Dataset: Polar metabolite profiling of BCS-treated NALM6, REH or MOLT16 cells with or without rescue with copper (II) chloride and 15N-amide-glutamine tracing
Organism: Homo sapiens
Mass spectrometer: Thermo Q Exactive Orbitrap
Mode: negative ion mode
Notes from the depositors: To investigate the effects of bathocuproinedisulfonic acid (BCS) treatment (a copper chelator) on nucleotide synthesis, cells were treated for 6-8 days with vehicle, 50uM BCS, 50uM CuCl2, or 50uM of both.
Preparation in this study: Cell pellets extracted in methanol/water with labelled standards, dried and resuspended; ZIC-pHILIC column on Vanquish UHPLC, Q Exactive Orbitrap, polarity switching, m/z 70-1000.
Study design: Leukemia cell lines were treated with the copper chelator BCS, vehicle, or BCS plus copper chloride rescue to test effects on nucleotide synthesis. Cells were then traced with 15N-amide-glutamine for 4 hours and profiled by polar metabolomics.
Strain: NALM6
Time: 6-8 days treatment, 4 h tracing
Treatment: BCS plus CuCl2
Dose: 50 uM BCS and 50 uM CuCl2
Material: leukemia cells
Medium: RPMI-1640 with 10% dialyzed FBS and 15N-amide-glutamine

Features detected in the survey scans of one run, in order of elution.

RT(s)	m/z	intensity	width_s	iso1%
315	88.107	2.0e6	6	-
315	309.993	1.6e6	10	-
316	277.990	1.7e6	17	-
318	260.093	1.9e6	29	-
318	259.095	1.8e6	25	-
318	257.944	1.6e6	10	-
319	259.967	1.5e6	4	-
320	255.253	5.5e5	9	-
321	147.016	2.1e6	7	-
322	258.016	2.2e6	6	-
322	147.031	2.0e6	13	-
323	261.990	2.2e6	8	-
324	274.001	2.4e6	7	-
324	230.996	1.8e6	18	-
324	309.994	1.4e6	6	-
325	201.007	1.7e6	6	-
325	78.906	1.7e6	19	-
328	396.175	9.7e5	6	-
328	200.984	2.0e6	6	-
328	260.095	1.5e6	16	-
328	246.970	1.2e6	4	-
329	306.842	2.1e6	13	-
329	286.972	2.0e6	4	-
329	394.916	1.9e6	7	-
329	229.895	1.5e6	4	-
331	262.978	2.1e6	10	-
331	247.978	2.1e6	4	-
331	305.979	1.9e6	24	-
331	201.997	1.8e6	9	-
331	227.012	1.5e6	3	-
331	395.756	1.3e6	6	-
332	416.948	2.0e6	3	-
334	395.015	1.5e6	10	-
334	259.963	1.8e6	7	-
334	259.965	1.5e6	9	-
337	82.996	1.8e6	13	-
338	257.952	2.2e6	13	-
339	261.222	1.2e6	10	-
340	258.012	2.3e6	5	-
340	178.988	2.1e6	13	-
